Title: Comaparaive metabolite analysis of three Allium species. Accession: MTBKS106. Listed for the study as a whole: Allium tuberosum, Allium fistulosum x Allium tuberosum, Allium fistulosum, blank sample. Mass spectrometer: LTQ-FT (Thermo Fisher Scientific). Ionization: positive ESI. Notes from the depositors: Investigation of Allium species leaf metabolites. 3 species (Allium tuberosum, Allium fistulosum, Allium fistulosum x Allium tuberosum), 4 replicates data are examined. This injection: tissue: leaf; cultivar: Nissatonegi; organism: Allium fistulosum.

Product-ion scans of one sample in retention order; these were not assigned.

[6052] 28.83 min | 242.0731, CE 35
71.0898 [50] 105.9149 [37] 109.0979 [40] 111.9787 [30] 116.8467 [114] 126.0457 [77] 132.0074 [32] 140.1654 [33] 153.0275 [23] 159.1239 [76] 169.2162 [52] 172.2018 [66] 172.9618 [52] 173.8909 [97] 176.0048 [28] 178.1433 [143] 183.1500 [59] 185.1559 [334] 196.8750 [44] 198.2282 [116] 201.0846 [581] 204.0315 [960] 206.0448 [56] 210.0476 [190] 212.1125 [56] 214.1273 [242] 219.0144 [57] 221.0477 [413] 222.1879 [137] 223.2385 [23] 224.1273 [999] 225.1373 [585] 230.1017 [579] 237.9469 [115] 239.2400 [21] 239.8815 [52]

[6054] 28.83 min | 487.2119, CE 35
204.8941 [36] 249.1446 [88] 264.9780 [263] 266.2019 [43] 283.0461 [46] 299.2301 [25] 309.1030 [30] 325.1058 [105] 336.1225 [21] 342.9070 [20] 357.0437 [39] 383.0504 [80] 397.1199 [132] 398.9810 [745] 399.9453 [75] 400.9277 [37] 427.1330 [24] 430.8676 [31] 441.1075 [75] 445.8500 [38] 455.0519 [59] 455.9672 [21] 456.9778 [33] 469.1560 [187] 471.0196 [999] 471.9514 [103] 478.2430 [38]

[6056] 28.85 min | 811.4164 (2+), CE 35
308.1621 [25] 666.1097 [126] 667.0643 [33] 679.8136 [300] 680.5433 [288] 681.4429 [31] 722.5956 [112] 723.4137 [29] 727.7369 [28] 728.6276 [24] 736.5574 [999] 737.5305 [208] 788.1262 [207] 789.1449 [53] 793.1620 [55] 793.9783 [32] 801.4315 [30] 802.0818 [48] 994.4997 [41] 1065.4718 [81] 1066.5518 [43] 1164.6132 [177] 1165.5779 [94] 1166.5201 [38] 1221.6370 [47] 1222.6161 [46]

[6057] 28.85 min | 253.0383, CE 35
95.1054 [60] 97.0601 [236] 99.0706 [62] 111.0034 [21] 115.1277 [411] 127.1030 [75] 128.9907 [129] 131.1196 [31] 133.0882 [412] 145.1086 [175] 147.1605 [32] 151.1943 [30] 155.1840 [38] 160.9399 [75] 163.1306 [999] 169.1366 [28] 178.9237 [45] 195.0976 [29] 197.0435 [25] 206.9852 [77] 208.2316 [29] 211.1436 [32] 212.0179 [67] 217.1590 [42] 232.8180 [29] 235.0994 [172] 237.0071 [101] 238.0928 [24] 253.0377 [22]

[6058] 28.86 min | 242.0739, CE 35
81.0678 [26] 82.0374 [26] 88.1065 [101] 102.0787 [107] 106.9808 [39] 114.1154 [34] 115.9790 [61] 146.1028 [177] 154.9159 [49] 168.2183 [170] 176.0045 [138] 180.9386 [86] 183.1662 [30] 185.0992 [203] 187.9800 [28] 196.2417 [74] 197.2500 [93] 197.8748 [44] 201.0720 [557] 203.9642 [393] 206.1797 [486] 210.0667 [177] 211.9845 [47] 212.9850 [51] 214.1437 [207] 220.0254 [232] 221.0419 [446] 222.1170 [81] 223.9204 [905] 225.0902 [999] 229.1370 [123] 230.1062 [157] 233.1231 [63] 234.1064 [113] 234.7748 [98] 237.9139 [40]

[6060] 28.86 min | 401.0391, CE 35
177.9763 [34] 213.8012 [21] 220.8085 [21] 227.0380 [25] 310.9657 [20] 313.0551 [62] 328.2379 [21] 341.0643 [33] 342.8539 [42] 344.3666 [22] 345.3538 [46] 348.8845 [22] 353.4375 [21] 355.3318 [27] 364.9753 [60] 371.3214 [85] 382.2463 [100] 383.1483 [300] 384.9778 [999] 386.0185 [163] 388.9757 [66] 391.8221 [60] 393.1103 [31]

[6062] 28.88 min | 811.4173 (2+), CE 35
308.2642 [29] 456.3525 [23] 538.2711 [21] 666.0732 [121] 667.0396 [28] 680.1008 [471] 681.0659 [87] 722.6808 [105] 723.5280 [27] 728.0673 [53] 736.5668 [999] 737.5011 [181] 788.0881 [178] 789.0629 [52] 793.1676 [64] 794.0888 [37] 801.6939 [44] 994.4168 [39] 1065.4868 [59] 1066.5333 [41] 1164.5637 [157] 1165.5364 [86] 1166.5626 [31] 1221.5845 [76] 1222.6426 [37]

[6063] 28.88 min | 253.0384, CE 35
110.9998 [32] 113.0819 [51] 115.1288 [261] 133.0356 [385] 137.0082 [40] 145.0821 [142] 147.0631 [36] 151.0795 [50] 155.1986 [27] 161.0334 [74] 162.9356 [999] 169.1764 [23] 178.9592 [40] 189.0869 [29] 197.0715 [65] 207.0429 [79] 208.1107 [56] 209.1005 [36] 211.2616 [52] 212.0590 [36] 217.2476 [51] 225.1375 [25] 235.1236 [202] 236.9064 [81]

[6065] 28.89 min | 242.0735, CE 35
91.1275 [71] 96.0574 [37] 97.0001 [48] 113.1516 [189] 116.0288 [111] 120.9616 [149] 144.0815 [43] 154.0710 [122] 154.9506 [173] 168.0408 [124] 170.1607 [40] 171.1394 [270] 177.0233 [29] 179.0185 [32] 182.0502 [99] 184.2133 [102] 196.2113 [83] 198.0570 [103] 199.1474 [429] 200.1621 [573] 201.1398 [666] 204.1897 [628] 206.1294 [253] 207.1143 [85] 211.8973 [373] 212.8178 [184] 214.1998 [343] 221.1331 [999] 224.0950 [546] 225.1420 [821] 228.8344 [168] 230.1232 [203] 233.0336 [99]

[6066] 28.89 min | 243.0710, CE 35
96.0339 [23] 99.9417 [55] 122.9371 [23] 131.0351 [62] 144.9761 [137] 156.9105 [100] 159.1780 [115] 161.0716 [22] 171.2133 [59] 172.9862 [106] 182.9333 [61] 186.1886 [23] 187.0863 [48] 189.2012 [98] 191.8387 [51] 198.9508 [356] 199.8336 [77] 201.0318 [89] 201.9245 [129] 208.1702 [76] 209.1461 [61] 212.1661 [331] 215.2237 [284] 219.8031 [92] 221.8041 [81] 225.2505 [999] 227.2490 [66] 231.1139 [76] 235.1801 [277]

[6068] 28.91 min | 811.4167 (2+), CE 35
665.7766 [75] 666.4938 [77] 680.0980 [506] 681.0788 [67] 722.4034 [88] 723.0402 [87] 727.7485 [61] 728.4153 [23] 736.6160 [999] 737.4824 [236] 788.1484 [158] 789.0389 [64] 792.7819 [28] 793.4022 [53] 794.0490 [37] 801.8521 [67] 994.4690 [47] 995.4670 [26] 1065.4918 [78] 1066.5823 [37] 1164.5208 [167] 1165.5964 [99] 1166.6304 [31] 1221.5283 [64] 1222.5416 [61] 1223.4641 [26]

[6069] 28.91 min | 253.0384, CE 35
95.1174 [46] 97.1054 [195] 99.1129 [69] 113.1479 [75] 115.1406 [240] 127.0611 [77] 129.0929 [97] 131.0741 [35] 133.0351 [431] 145.0906 [150] 150.9970 [56] 155.1612 [31] 160.9665 [88] 163.0121 [999] 178.9341 [55] 186.9505 [28] 197.2068 [30] 207.0858 [82] 212.2135 [50] 235.1406 [129] 237.0575 [72]

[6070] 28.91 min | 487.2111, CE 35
205.2199 [53] 248.9973 [127] 263.3090 [27] 265.0331 [399] 266.2285 [30] 281.2043 [44] 282.8838 [79] 284.0349 [41] 325.0415 [165] 342.7994 [40] 353.9925 [32] 356.7796 [115] 367.2511 [30] 383.1585 [63] 392.2065 [27] 394.9093 [28] 396.9950 [114] 399.0347 [777] 400.0528 [192] 400.9079 [38] 415.0078 [55] 416.0126 [27] 424.7851 [30] 427.1718 [44] 429.9081 [29] 431.2985 [43] 441.0498 [130] 442.9740 [39] 446.0711 [33] 455.0690 [106] 463.7531 [45] 465.2882 [60] 469.1034 [357] 471.0208 [999] 472.1287 [167] 477.7459 [38]

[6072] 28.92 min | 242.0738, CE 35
102.0590 [262] 114.8751 [27] 123.1557 [36] 127.8666 [74] 131.1623 [216] 153.0097 [170] 156.9959 [83] 162.0231 [236] 167.9598 [74] 169.1273 [321] 171.1605 [50] 172.0443 [168] 175.9830 [65] 176.9546 [103] 187.8197 [43] 195.0658 [24] 197.2178 [61] 199.8677 [112] 201.0183 [999] 204.1096 [460] 206.1405 [417] 209.0079 [124] 213.0982 [33] 214.1485 [248] 217.0754 [37] 221.1568 [297] 222.1167 [74] 224.1865 [248] 225.1149 [637] 227.2728 [223] 229.9147 [397] 235.8224 [603]

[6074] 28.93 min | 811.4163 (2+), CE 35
308.2326 [29] 665.7806 [95] 666.6478 [86] 680.0950 [473] 680.9764 [97] 722.6297 [113] 723.5275 [29] 727.6935 [36] 728.5797 [28] 736.5972 [999] 737.4664 [204] 788.1585 [202] 789.0323 [43] 792.8154 [30] 793.5898 [71] 801.5765 [46] 802.2171 [33] 994.4698 [43] 995.3991 [22] 1065.4353 [71] 1066.5182 [43] 1164.5526 [172] 1165.5441 [96] 1166.5547 [28] 1221.6007 [60] 1222.5927 [43]

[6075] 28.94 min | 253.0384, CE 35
95.1293 [55] 96.0301 [32] 97.1053 [296] 111.0538 [42] 112.0980 [38] 113.1294 [96] 115.0849 [349] 121.1602 [21] 123.1426 [23] 127.0817 [136] 129.1210 [150] 131.1613 [50] 133.0587 [558] 135.0956 [24] 137.1408 [21] 145.0267 [273] 146.9926 [60] 151.0383 [59] 155.1576 [66] 161.0236 [129] 163.1158 [999] 172.9379 [21] 178.8696 [45] 182.0643 [34] 183.1568 [30] 195.1850 [23] 197.1957 [35] 207.1176 [115] 208.2549 [42] 209.0425 [21] 211.1957 [35] 211.9885 [73] 217.2179 [46] 225.0496 [43] 229.9315 [27] 237.0173 [100]

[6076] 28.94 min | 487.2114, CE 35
187.1582 [25] 204.9722 [53] 222.9797 [34] 249.1477 [130] 264.9906 [544] 265.9269 [20] 282.9534 [116] 284.2558 [20] 309.1621 [54] 324.9837 [139] 353.1648 [40] 356.8548 [42] 373.2408 [22] 383.0549 [81] 397.1284 [82] 399.0800 [999] 400.1835 [191] 400.9496 [36] 427.1400 [32] 438.2184 [24] 440.9872 [117] 454.1631 [30] 454.9796 [58] 456.2372 [24] 459.2218 [50] 464.0063 [21] 469.1544 [217] 470.9651 [826] 472.0204 [138] 472.8104 [38] 477.8654 [24]

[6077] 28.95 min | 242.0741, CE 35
73.0032 [115] 80.9909 [31] 95.0821 [28] 101.1284 [106] 105.0603 [40] 129.0921 [98] 133.0157 [67] 147.9830 [43] 149.0260 [61] 154.1910 [116] 158.8483 [40] 165.8056 [49] 168.2145 [123] 168.9197 [95] 172.1362 [321] 177.9198 [41] 179.9419 [28] 181.0251 [107] 186.1416 [334] 194.8615 [134] 196.1223 [64] 196.9861 [144] 199.1363 [137] 199.9305 [32] 200.9140 [792] 204.1670 [999] 204.9285 [28] 211.8435 [73] 214.2466 [116] 214.9943 [437] 218.9610 [186] 221.2525 [526] 224.2354 [203] 225.1836 [306] 226.2872 [157] 227.2495 [371]

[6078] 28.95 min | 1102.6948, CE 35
339.1574 [63] 340.1968 [27] 372.2372 [40] 391.0406 [40] 485.2621 [189] 486.2515 [209] 487.3617 [70] 504.2982 [56] 505.2556 [30] 514.3143 [39] 537.2322 [34] 579.3466 [28] 607.2732 [77] 608.4081 [129] 633.1861 [55] 647.4574 [175] 648.2870 [213] 665.2595 [790] 666.2856 [999] 746.4146 [47] 860.5172 [34] 874.4172 [33] 876.5137 [31] 891.4331 [35] 892.4100 [75] 893.3840 [77] 971.3960 [80] 989.5017 [61] 1020.0660 [40] 1043.8296 [67] 1044.4862 [184] 1057.5818 [33] 1074.3516 [65] 1076.5710 [55] 1083.9365 [160] 1084.6350 [271]

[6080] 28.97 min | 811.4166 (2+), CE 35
308.2341 [29] 666.1317 [139] 667.0922 [22] 680.0937 [483] 680.9420 [90] 722.3526 [63] 723.1129 [76] 727.6959 [43] 735.9890 [31] 736.6014 [999] 737.5394 [199] 788.0915 [171] 788.9075 [39] 792.8967 [41] 793.5239 [75] 801.7702 [66] 994.4161 [32] 995.5419 [22] 1065.4799 [73] 1066.4575 [54] 1164.4844 [147] 1165.4989 [125] 1166.5847 [26] 1221.6094 [60] 1222.5233 [54]

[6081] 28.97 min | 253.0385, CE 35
95.0945 [30] 96.1342 [26] 99.1043 [82] 112.1023 [23] 113.1237 [44] 115.0029 [229] 125.0311 [21] 127.0357 [103] 129.1051 [141] 131.1093 [47] 133.0085 [447] 145.0329 [138] 147.1178 [53] 151.0982 [77] 155.1074 [72] 160.9238 [82] 163.0348 [999] 169.1977 [36] 179.0941 [52] 197.2127 [38] 207.1200 [58] 208.1882 [53] 209.1669 [23] 211.9567 [105] 217.0098 [35] 225.2715 [65] 236.8821 [154] 238.2440 [25] 244.2152 [53] 245.2004 [28]

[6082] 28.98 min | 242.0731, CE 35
134.9143 [34] 155.8307 [74] 158.0565 [96] 163.2044 [170] 165.9627 [75] 166.7945 [32] 168.1086 [107] 171.1730 [115] 172.9373 [22] 174.9653 [181] 176.1450 [41] 182.0621 [102] 191.1969 [34] 200.9927 [999] 203.9887 [524] 205.1133 [219] 206.1448 [186] 212.1811 [34] 218.9993 [38] 221.1438 [350] 221.7807 [145] 224.2357 [879] 229.9679 [300] 233.1125 [243] 235.0067 [293]

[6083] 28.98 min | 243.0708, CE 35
80.8929 [30] 88.0998 [123] 131.1667 [108] 135.1284 [45] 139.0678 [130] 141.1878 [96] 143.0368 [32] 143.9868 [22] 145.1065 [146] 150.9680 [32] 158.0478 [195] 163.1180 [58] 167.8987 [30] 172.1535 [172] 186.1719 [40] 186.9548 [197] 197.2266 [178] 198.2101 [24] 199.0735 [299] 200.1239 [144] 202.1249 [349] 207.1273 [214] 208.9812 [96] 211.1921 [179] 213.0641 [48] 214.8536 [206] 221.8410 [487] 222.7960 [156] 225.2743 [999] 227.2166 [267] 229.8936 [93] 235.0747 [173]

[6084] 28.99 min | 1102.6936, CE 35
339.3779 [63] 340.2202 [26] 372.1910 [33] 390.9487 [27] 391.6521 [35] 485.3138 [141] 486.2291 [145] 487.2230 [74] 504.3620 [52] 505.2424 [29] 599.2731 [27] 607.1589 [84] 608.4016 [66] 619.2625 [39] 632.6060 [25] 647.2864 [153] 648.2676 [261] 665.2704 [719] 666.3420 [999] 745.7498 [24] 822.7750 [92] 834.3788 [29] 835.3666 [26] 875.2965 [32] 892.5745 [120] 893.4891 [82] 970.8998 [26] 971.7207 [59] 980.4163 [89] 988.9973 [38] 1020.1244 [52] 1043.4978 [52] 1044.5021 [240] 1057.6914 [67] 1074.5625 [68] 1084.5645 [410]

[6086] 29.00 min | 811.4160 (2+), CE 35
308.1879 [28] 439.0894 [28] 456.2455 [28] 555.2768 [21] 666.0427 [132] 666.9118 [47] 680.0934 [527] 681.0787 [77] 722.5923 [144] 723.4174 [34] 727.7017 [50] 728.5724 [21] 736.5847 [999] 737.4937 [200] 788.1131 [197] 789.1089 [40] 792.9379 [21] 793.6170 [81] 801.8018 [51] 994.5234 [52] 1065.4817 [87] 1066.4856 [50] 1164.5085 [177] 1165.5194 [97] 1166.6078 [30] 1221.5670 [85] 1222.5659 [47] 1223.6036 [24]

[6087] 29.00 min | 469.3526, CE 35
248.1818 [44] 294.9775 [72] 301.1554 [50] 312.9956 [30] 319.1490 [54] 320.8027 [77] 325.0454 [29] 336.9980 [35] 353.0812 [150] 354.8996 [212] 356.0900 [115] 360.7207 [29] 371.8941 [74] 377.1311 [73] 383.9379 [90] 394.9164 [79] 397.0562 [34] 411.2000 [107] 412.9785 [95] 423.1665 [335] 424.2912 [175] 425.0130 [527] 426.0882 [170] 433.0918 [41] 436.8730 [35] 439.1827 [53] 440.0809 [48] 441.1485 [40] 442.0959 [52] 445.7871 [46] 451.1762 [305] 452.2933 [179] 452.9443 [999] 453.9557 [632] 454.8830 [122] 463.7873 [56]

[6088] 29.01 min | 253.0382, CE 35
86.8619 [29] 95.0968 [58] 97.1180 [217] 99.1227 [59] 111.1355 [27] 113.1311 [76] 115.0871 [244] 121.1263 [25] 127.0936 [149] 129.1052 [75] 131.0809 [51] 133.1067 [502] 145.1577 [133] 147.0981 [34] 151.0518 [82] 155.1369 [43] 161.1072 [112] 163.0940 [999] 177.0629 [48] 179.0246 [53] 195.0458 [38] 197.1617 [68] 207.2011 [112] 208.2415 [60] 209.1381 [29] 211.0502 [93] 212.1217 [128] 217.1709 [95] 223.2188 [25] 229.9084 [36] 232.1564 [56] 234.2082 [45] 235.1953 [317] 237.0515 [169] 243.8798 [46] 245.9634 [29]

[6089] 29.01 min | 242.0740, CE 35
87.0499 [98] 105.1220 [42] 114.1188 [68] 123.0815 [69] 130.1425 [118] 141.9847 [43] 147.8954 [49] 152.1557 [34] 158.1326 [36] 159.9237 [73] 168.0762 [197] 173.1770 [85] 173.9871 [79] 175.2248 [105] 176.1230 [34] 178.1480 [36] 178.9431 [129] 181.9273 [136] 184.2347 [143] 197.1396 [66] 197.8039 [76] 200.2065 [40] 200.9661 [379] 203.1237 [129] 204.0100 [310] 209.9769 [64] 210.7797 [32] 214.2426 [371] 214.8670 [44] 220.0213 [159] 222.2034 [28] 223.7805 [999] 226.2204 [219] 227.2495 [37] 229.8968 [320]

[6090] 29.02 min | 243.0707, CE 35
93.1119 [43] 102.1152 [96] 104.8809 [55] 129.0420 [37] 136.9189 [62] 145.1514 [156] 147.0557 [32] 149.1049 [88] 153.1707 [117] 155.0460 [84] 158.9807 [96] 160.9358 [30] 172.2134 [41] 172.9263 [58] 177.2038 [123] 178.1535 [129] 178.9876 [34] 180.0463 [37] 187.0792 [265] 191.0020 [59] 195.2027 [101] 196.9852 [240] 198.8840 [83] 200.0991 [32] 202.0971 [189] 205.0070 [119] 207.9539 [30] 214.9938 [473] 219.2018 [61] 221.1196 [230] 222.0154 [345] 222.9502 [279] 224.1227 [62] 225.0720 [999] 234.0759 [143] 234.9500 [250]

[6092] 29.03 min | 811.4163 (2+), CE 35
555.2800 [21] 666.0665 [118] 679.7862 [248] 680.5359 [271] 681.5090 [26] 722.6218 [124] 723.6567 [30] 727.6733 [38] 736.6141 [999] 737.5863 [166] 787.8588 [95] 788.5135 [149] 793.1260 [67] 794.0073 [43] 801.6793 [63] 994.4890 [50] 1065.4680 [69] 1066.5553 [31] 1164.4685 [155] 1165.4961 [98] 1166.6228 [27] 1221.5179 [48] 1222.5933 [43]

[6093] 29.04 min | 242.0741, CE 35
95.0620 [122] 97.0756 [85] 98.0372 [62] 129.9005 [138] 131.9609 [44] 150.9599 [272] 157.0725 [394] 167.0303 [85] 168.1442 [250] 169.0263 [23] 180.0697 [32] 186.0998 [35] 190.0804 [122] 198.0661 [530] 199.0382 [166] 200.1367 [410] 201.1166 [999] 204.0434 [460] 205.8430 [99] 211.9448 [204] 213.1480 [190] 214.1067 [177] 215.2414 [114] 221.0011 [816] 224.1478 [895] 225.2543 [476] 233.0312 [291] 233.8380 [388] 238.8013 [175]

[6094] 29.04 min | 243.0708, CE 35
76.9327 [110] 130.0066 [168] 134.9090 [67] 141.9417 [44] 145.1452 [64] 146.9056 [92] 173.2148 [232] 185.1365 [73] 187.1010 [303] 189.0805 [76] 193.2217 [123] 199.1842 [200] 200.0213 [155] 201.9961 [458] 204.0503 [30] 206.1265 [52] 207.0104 [239] 213.1155 [80] 214.0040 [26] 215.0314 [531] 222.1089 [234] 222.9646 [313] 225.0971 [999] 227.2146 [121] 230.8467 [323]

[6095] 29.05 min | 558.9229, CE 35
456.3384 [57] 461.8248 [52] 462.4634 [759] 465.7377 [77] 471.7338 [999] 497.8193 [23] 503.1370 [50] 503.7695 [137] 509.4524 [95] 537.1186 [25] 543.5159 [57] 544.1593 [22] 546.0480 [32] 547.0745 [357]

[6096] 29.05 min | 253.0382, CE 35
87.1245 [41] 95.0811 [48] 99.1028 [93] 103.1276 [30] 113.0436 [85] 115.0269 [255] 123.1293 [31] 125.1114 [34] 127.1068 [130] 128.1139 [39] 129.1382 [113] 130.0777 [22] 132.9627 [372] 135.1529 [46] 137.1284 [32] 143.1712 [27] 144.9857 [169] 151.0926 [119] 155.1302 [57] 159.0943 [26] 163.0271 [999] 182.0705 [55] 183.2159 [30] 193.1792 [35] 195.1215 [75] 197.2083 [84] 207.2623 [160] 208.0710 [131] 208.9742 [28] 212.1190 [321] 217.0410 [80] 223.1763 [27] 225.0861 [87] 237.0440 [349] 238.1405 [66] 243.8377 [143]

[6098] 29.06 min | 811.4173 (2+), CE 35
308.2960 [25] 538.3455 [21] 666.1022 [108] 679.8981 [291] 680.5276 [255] 681.4897 [26] 722.6613 [114] 723.5524 [37] 727.7455 [36] 736.6138 [999] 737.5226 [150] 788.0710 [152] 789.0754 [53] 793.3932 [93] 801.7106 [52] 994.4149 [33] 1065.4238 [66] 1066.5029 [44] 1164.5112 [168] 1165.6086 [91] 1166.6752 [27] 1221.5314 [69] 1222.6021 [54]

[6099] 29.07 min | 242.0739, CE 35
82.0766 [105] 84.9103 [105] 102.0701 [166] 142.0226 [65] 150.1846 [78] 152.0835 [115] 159.0350 [162] 165.1840 [101] 167.0478 [43] 168.1612 [223] 185.9385 [108] 188.2086 [270] 196.1959 [110] 197.0294 [81] 198.1755 [162] 200.0546 [326] 201.1112 [999] 203.1099 [100] 203.9878 [548] 206.1574 [46] 209.0062 [30] 210.1817 [107] 214.2397 [549] 219.1483 [420] 221.0758 [601] 221.8419 [167] 224.2091 [726] 226.2083 [130] 228.1268 [170] 229.0656 [168] 230.1374 [147]

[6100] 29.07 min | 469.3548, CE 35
179.9337 [46] 210.9723 [59] 280.0437 [56] 295.0881 [215] 312.7214 [61] 325.1385 [53] 329.8725 [84] 336.7701 [58] 338.9649 [81] 350.1763 [61] 353.1893 [157] 355.1476 [97] 375.1812 [136] 377.1927 [60] 383.2406 [55] 384.1234 [56] 388.1799 [98] 395.3284 [73] 410.5024 [55] 416.1199 [94] 419.2707 [143] 423.0715 [376] 424.1257 [241] 425.1098 [855] 426.1147 [145] 426.9787 [101] 428.0569 [260] 429.3326 [51] 440.1906 [45] 450.5370 [180] 451.2609 [332] 452.4646 [169] 453.1505 [999] 454.0888 [550] 462.4361 [54] 467.0660 [54]

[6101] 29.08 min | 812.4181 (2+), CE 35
666.1519 [38] 667.0135 [96] 680.3629 [287] 681.0950 [340] 682.1032 [36] 722.8503 [49] 723.5620 [127] 728.6005 [59] 736.7192 [302] 737.5149 [999] 738.5090 [52] 788.8277 [203] 789.5778 [52] 793.7450 [43] 794.4067 [66] 795.0921 [22] 802.4414 [47] 803.0840 [51] 1065.6205 [27] 1066.5708 [40] 1067.5623 [50] 1164.5681 [44] 1165.6250 [102] 1166.5880 [130] 1167.5587 [35] 1222.6342 [35] 1223.6379 [73]

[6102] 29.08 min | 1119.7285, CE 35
377.0559 [442] 437.4015 [817] 438.1282 [330] 450.8721 [253] 485.5521 [394] 489.0759 [168] 512.2829 [429] 569.6371 [176] 657.2455 [98] 668.0112 [340] 677.3122 [135] 678.8835 [281] 683.3989 [169] 689.2879 [109] 779.0611 [630] 779.9637 [352] 781.1261 [689] 810.9635 [237] 823.3365 [589] 942.9546 [454] 949.3339 [999] 956.0818 [596] 957.0812 [449] 1014.8511 [340] 1062.7574 [606] 1083.1963 [253] 1093.1100 [253] 1101.5676 [511] 1102.4906 [612]

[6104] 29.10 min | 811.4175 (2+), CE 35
665.8515 [80] 666.5286 [65] 679.8010 [269] 680.5156 [269] 722.6476 [122] 723.5551 [27] 727.5963 [34] 728.2560 [34] 736.5617 [999] 737.4789 [168] 788.1280 [157] 788.9205 [47] 793.2138 [70] 794.0906 [45] 801.7690 [58] 994.4249 [34] 995.3962 [23] 1065.4691 [76] 1066.4863 [41] 1164.5504 [152] 1165.6002 [104] 1221.4788 [60] 1222.5453 [34]
